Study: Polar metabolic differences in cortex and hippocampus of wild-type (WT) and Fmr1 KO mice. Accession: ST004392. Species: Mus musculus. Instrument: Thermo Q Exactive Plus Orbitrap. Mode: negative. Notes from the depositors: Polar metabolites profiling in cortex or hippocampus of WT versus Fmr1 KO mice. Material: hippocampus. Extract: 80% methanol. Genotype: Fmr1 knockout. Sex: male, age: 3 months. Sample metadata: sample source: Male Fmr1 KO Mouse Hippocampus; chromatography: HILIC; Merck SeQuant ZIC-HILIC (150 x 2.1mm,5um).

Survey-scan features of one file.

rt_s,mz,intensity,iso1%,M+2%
123,639.055,4.2e4,-,-
123,385.223,4.1e4,-,-
123,557.848,2.0e5,-,-
123,465.286,1.9e5,28,-
123,687.060,1.9e5,85,-
123,541.245,1.8e5,-,-
123,451.307,1.8e5,30,-
123,558.250,1.7e5,-,-
123,608.034,1.7e5,53,-
123,618.050,1.6e5,-,-
123,431.229,1.4e5,22,-
123,315.181,1.3e5,12,-
123,541.044,1.1e5,-,-
123,676.808,1.0e5,68,-
123,610.539,1.0e5,-,-
123,241.084,1.0e5,-,-
123,271.192,1.0e5,-,-
123,637.972,9.9e4,107,-
123,623.194,9.9e4,41,-
123,550.250,9.9e4,-,-
123,617.799,9.6e4,-,-
123,239.147,9.6e4,-,-
123,596.777,9.3e4,62,-
123,257.176,9.2e4,-,-
123,610.288,9.1e4,-,-
123,243.160,9.0e4,-,-
123,695.317,8.8e4,50,-
123,676.557,8.6e4,77,-
123,241.144,7.4e4,-,-
123,697.563,7.1e4,131,-
123,229.155,6.4e4,-,-
123,628.301,6.1e4,88,-
123,243.124,6.0e4,-,-
123,621.040,5.8e4,-,-
123,360.239,5.0e4,-,-
123,271.119,4.9e4,-,-
123,257.139,4.9e4,-,-
123,316.167,4.6e4,-,-
123,451.271,3.9e4,-,-
123,271.155,3.9e4,-,-
123,390.170,3.7e4,-,-
123,530.280,3.6e4,-,-
123,357.192,3.1e4,-,-
124,828.729,2.8e5,144,-
124,188.951,2.4e5,-,-
124,558.049,2.4e5,-,-
124,687.311,2.4e5,45,-
124,804.709,2.3e5,-,-
124,830.063,2.2e5,-,-
124,188.038,2.0e5,-,-
124,381.124,2.0e5,21,-
124,206.082,2.0e5,-,-
124,261.134,1.7e5,-,-
124,225.149,1.4e5,-,-
124,607.782,1.4e5,71,-
124,232.065,1.2e5,-,-
124,218.141,1.1e5,-,-
124,129.055,1.1e5,-,-
124,697.813,1.0e5,-,-
124,597.028,9.3e4,53,-
124,154.086,8.9e4,-,-
124,134.046,8.3e4,-,-
124,555.454,8.2e4,-,-
124,227.092,7.5e4,-,-
124,215.092,7.4e4,-,-
124,417.213,7.3e4,-,-
124,555.254,7.2e4,-,-
124,301.166,7.0e4,-,-
124,183.102,6.8e4,-,-
124,618.787,6.3e4,-,-
124,558.652,6.1e4,-,-
124,317.091,5.9e4,-,-
124,287.186,5.2e4,-,-
124,273.092,5.0e4,-,-
124,531.762,4.3e4,-,-
124,342.167,3.9e4,-,-
124,331.177,3.8e4,-,-
124,551.219,3.6e4,-,-
124,300.182,3.5e4,-,-
124,309.101,2.4e5,15,-
124,456.181,8.2e4,-,-
124,460.176,7.5e4,-,-
124,432.181,6.3e4,-,-
124,287.150,4.2e4,-,-
124,512.207,3.8e4,-,-
124,472.212,3.4e4,-,-
124,273.171,3.3e4,-,-
126,172.097,7.0e4,-,-
126,294.179,4.1e4,-,-
126,516.202,2.9e4,-,-
127,728.153,1.3e5,34,-
127,822.541,5.7e4,-,-
127,760.515,4.2e4,-,-
128,806.547,6.8e4,-,-
128,137.060,4.2e4,-,-
128,94.992,4.0e4,-,-
128,883.536,3.6e4,-,-
128,200.173,3.3e4,-,-
128,102.111,3.1e4,-,-
128,146.958,3.0e4,-,-
130,116.906,3.5e4,-,-
130,930.988,3.1e4,-,-
130,241.119,2.9e4,-,-
133,174.022,4.3e4,-,-
133,231.936,3.3e4,-,-
134,229.941,2.2e5,-,-
134,123.901,4.1e4,-,-
134,929.474,3.9e4,-,-
134,77.968,2.9e4,-,-
136,215.959,1.7e5,-,-
136,135.044,5.2e4,-,-
136,155.070,4.5e4,-,-
136,212.005,4.5e4,-,-
136,133.040,3.2e4,-,-
137,91.029,2.3e5,-,-
137,92.024,1.4e5,-,-
137,199.006,1.2e5,-,-
137,124.050,7.7e4,-,-
137,202.073,4.0e4,-,-
137,119.024,2.9e4,-,-
139,220.064,9.8e4,-,-
139,136.002,6.7e4,-,-
139,191.019,3.3e4,-,-
139,197.968,3.3e4,-,-
140,131.070,7.3e4,-,-
140,930.485,4.1e4,-,-
142,91.029,1.3e5,-,-
142,198.006,5.9e4,-,-
142,928.470,5.4e4,-,-
142,903.967,5.3e4,-,-
142,137.023,4.7e4,-,-
142,166.065,3.0e4,-,-
143,150.001,4.7e4,-,-
143,136.996,3.6e4,-,-
143,94.028,3.2e4,-,-
145,80.964,7.4e4,-,-
145,928.973,5.3e4,-,-
145,903.464,5.0e4,-,-
145,197.013,4.1e4,-,-
146,118.040,1.4e5,-,-
146,160.051,6.0e4,-,-
146,228.089,4.3e4,-,-
146,119.060,3.5e4,-,-
146,144.110,3.3e4,-,-
146,108.038,3.1e4,-,-
146,239.105,2.9e4,-,-
147,138.019,1.0e5,-,-
149,135.009,1.2e5,-,-
149,135.944,4.1e4,-,-
149,211.061,3.8e4,-,-
150,171.011,6.3e4,-,-
152,112.050,2.4e5,-,-
152,91.029,1.7e5,-,-
152,188.092,6.9e4,-,-
152,78.707,4.8e4,-,-
152,151.039,3.7e4,-,-
152,929.474,3.4e4,-,-
152,242.220,3.4e4,-,-
152,181.036,2.9e4,-,-
153,82.028,1.4e5,-,-
153,182.988,4.7e4,-,-
153,74.989,3.5e4,-,-
153,200.002,3.3e4,-,-
155,134.046,9.1e4,-,-
156,143.107,2.8e5,-,-
156,165.978,1.9e5,-,-
156,150.066,1.5e5,-,-
156,143.070,5.9e4,-,-
156,133.040,4.6e4,-,-
156,164.082,3.4e4,-,-
156,127.050,3.2e4,-,-
158,120.056,2.5e5,-,-
158,91.029,2.4e5,-,-
158,131.035,2.2e5,-,-
158,171.067,2.2e5,-,-
158,134.035,2.1e5,-,-
158,130.040,2.1e5,-,-
158,105.045,2.1e5,-,-
158,148.051,2.0e5,-,-
158,118.040,2.0e5,-,-
158,157.051,2.0e5,-,-
158,121.051,1.8e5,-,-
158,159.067,1.6e5,-,-
158,136.051,1.6e5,-,-
158,133.051,1.5e5,-,-
158,92.024,1.4e5,-,-
158,147.067,1.3e5,-,-
158,186.078,1.3e5,-,-
158,163.062,1.2e5,-,-
158,123.055,1.2e5,-,-
158,122.035,1.1e5,-,-
158,124.050,1.1e5,-,-
158,198.078,9.8e4,-,-
158,146.071,9.4e4,-,-
158,144.056,8.9e4,-,-
158,172.062,8.8e4,-,-
158,146.035,8.5e4,-,-
158,162.066,8.5e4,-,-
158,175.062,8.3e4,-,-
158,177.077,8.3e4,-,-
158,189.077,8.0e4,-,-
158,138.066,7.7e4,-,-
158,213.089,7.3e4,-,-
158,93.008,6.8e4,-,-
158,173.046,6.5e4,-,-
158,210.078,6.0e4,-,-
158,86.023,6.0e4,-,-
158,149.046,5.7e4,-,-
158,119.024,5.5e4,-,-
158,183.067,5.4e4,-,-
158,119.060,5.3e4,-,-
158,202.073,5.1e4,-,-
158,216.089,4.6e4,-,-
158,190.073,4.5e4,-,-
158,201.077,4.5e4,-,-
158,134.071,4.5e4,-,-
158,156.056,4.4e4,-,-
158,164.046,4.4e4,-,-
158,200.093,4.4e4,-,-
158,165.077,4.4e4,-,-
158,191.057,4.3e4,-,-
158,212.094,4.2e4,-,-
158,111.055,4.2e4,-,-
158,135.055,4.2e4,-,-
158,116.024,4.2e4,-,-
158,99.019,3.9e4,-,-
158,158.046,3.9e4,-,-
158,237.089,3.8e4,-,-
158,150.030,3.7e4,-,-
158,184.062,3.7e4,-,-
158,200.057,3.5e4,-,-
158,161.082,3.5e4,-,-
158,196.062,3.5e4,-,-
158,188.057,3.4e4,-,-
158,123.019,3.4e4,-,-
158,135.030,3.3e4,-,-
158,201.113,3.3e4,-,-
158,152.046,3.3e4,-,-
158,97.039,3.2e4,-,-
158,230.104,3.1e4,-,-
158,162.078,3.1e4,-,-
158,203.093,3.0e4,-,-
158,110.023,2.9e4,-,-
159,121.040,2.0e5,-,-
159,719.031,3.3e4,-,-
161,614.788,1.1e5,51,-
161,78.744,5.6e4,-,-
161,78.707,5.4e4,-,-
161,139.974,4.3e4,-,-
161,621.545,4.1e4,52,-
162,130.086,1.7e5,-,-
162,614.537,1.7e5,48,-
162,204.124,1.0e5,-,-
162,78.781,3.5e4,-,-
162,124.039,3.5e4,-,-
163,819.385,5.1e4,129,-
163,904.467,3.0e4,-,-
163,920.491,2.9e4,-,-
165,614.286,1.4e5,-,-
165,101.059,1.4e5,-,-
165,806.546,3.4e4,-,-
165,621.796,3.0e4,65,-
166,186.114,3.5e4,-,-
168,225.089,4.8e4,-,-
168,214.073,4.2e4,-,-
168,928.973,4.1e4,-,-
168,925.478,3.4e4,-,-
169,132.048,1.5e5,-,-
172,180.015,8.5e4,-,-
174,134.046,8.5e4,-,-
174,158.081,5.4e4,-,-
174,611.544,3.8e4,-,-
175,605.038,3.6e4,-,-
176,100.945,1.3e5,-,-
176,805.382,1.3e5,91,-
176,91.029,1.2e5,-,-
176,611.042,6.5e4,-,-
176,133.086,3.5e4,-,-
176,603.280,3.4e4,-,-
177,610.792,5.4e4,84,-
178,241.083,2.3e5,15,-
178,277.060,4.3e4,-,-
178,603.531,4.0e4,-,-
178,77.968,3.2e4,-,-
178,199.133,3.0e4,-,-
179,190.054,2.8e5,-,-
179,188.939,3.4e4,-,-
181,170.081,4.0e4,-,-
181,263.065,3.2e4,-,-
182,304.079,3.8e4,-,-
184,91.029,2.2e5,-,-
184,202.073,5.2e4,-,-
184,203.093,3.1e4,-,-
184,220.887,3.0e4,-,-
184,112.039,3.0e4,-,-
184,160.062,2.9e4,-,-
185,90.008,2.4e5,-,-
185,130.040,2.1e5,-,-
185,129.091,1.9e5,-,-
185,177.077,7.4e4,-,-
185,200.093,4.7e4,-,-
185,116.024,4.5e4,-,-
185,174.066,2.9e4,-,-
186,150.066,1.2e5,-,-
186,151.050,5.4e4,-,-
186,99.019,5.2e4,-,-
186,150.030,4.3e4,-,-
186,164.046,3.6e4,-,-
186,111.055,3.6e4,-,-
186,188.057,3.3e4,-,-
186,227.104,3.3e4,-,-
186,110.023,2.9e4,-,-
188,101.944,5.4e4,-,-
188,96.008,4.0e4,-,-
188,100.039,3.1e4,-,-
189,91.029,2.1e5,-,-
189,172.957,1.1e5,-,-
189,162.066,7.9e4,-,-
191,88.039,2.1e5,-,-
191,171.067,2.1e5,-,-
191,118.040,1.7e5,-,-
191,117.054,1.5e5,-,-
191,218.049,1.3e5,11,-
191,186.078,1.2e5,-,-
191,175.062,1.0e5,-,-
191,146.071,8.8e4,-,-
191,172.062,7.5e4,-,-
191,173.046,7.5e4,-,-
191,213.089,6.7e4,-,-
191,160.051,6.7e4,-,-
191,146.035,6.7e4,-,-
191,210.078,6.5e4,-,-
191,201.077,5.9e4,-,-
191,133.059,5.3e4,-,-
191,190.073,4.8e4,-,-
191,119.024,4.3e4,-,-
191,161.082,4.1e4,-,-
191,196.062,4.0e4,-,-
191,232.119,3.6e4,-,-
191,123.019,3.4e4,-,-
191,142.040,3.3e4,-,-
191,255.100,2.9e4,-,-
192,176.038,2.4e5,-,-
192,102.000,5.1e4,-,-
192,204.913,5.0e4,-,-
192,168.049,4.7e4,-,-
195,182.012,3.7e4,-,-
195,229.038,3.1e4,-,-
197,91.029,2.4e5,-,-
197,131.035,2.0e5,-,-
197,148.051,1.8e5,-,-
197,157.051,1.8e5,-,-
197,147.067,1.2e5,-,-
197,198.078,9.5e4,-,-
197,189.077,8.2e4,-,-
197,187.062,7.7e4,-,-
197,149.046,7.5e4,-,-
197,113.034,6.5e4,-,-
197,108.055,6.0e4,-,-
197,134.071,5.4e4,-,-
197,158.071,4.2e4,-,-
197,111.055,4.1e4,-,-
197,164.082,3.8e4,-,-
197,174.078,3.4e4,-,-
197,166.061,3.4e4,-,-
197,177.041,3.3e4,-,-
197,200.057,3.0e4,-,-
197,127.050,2.9e4,-,-
198,198.954,5.7e4,-,-
198,188.002,4.9e4,-,-
199,258.921,3.8e4,-,-
199,99.007,3.5e4,-,-
199,722.353,3.0e4,-,-
201,210.007,1.1e5,-,-
201,114.018,6.5e4,-,-
202,134.035,1.9e5,-,-
202,134.046,1.3e5,-,-
202,144.056,9.2e4,-,-
202,133.040,5.3e4,-,-
202,135.055,3.8e4,-,-
202,165.077,3.3e4,-,-
204,194.905,6.7e4,-,-
204,156.056,4.6e4,-,-
204,183.067,4.5e4,-,-
204,919.989,3.7e4,-,-
204,100.984,3.4e4,-,-
205,130.086,1.5e5,-,-
205,128.034,1.1e5,-,-
205,722.688,5.3e4,-,-
205,124.990,4.2e4,-,-
208,91.029,1.3e5,-,-
210,87.044,1.5e5,-,-
211,150.066,1.3e5,-,-
211,122.035,1.1e5,-,-
211,124.050,1.1e5,-,-
211,81.044,1.0e5,-,-
211,95.024,6.5e4,-,-
211,212.094,5.8e4,-,-
211,96.055,5.5e4,-,-
211,184.061,4.3e4,-,-
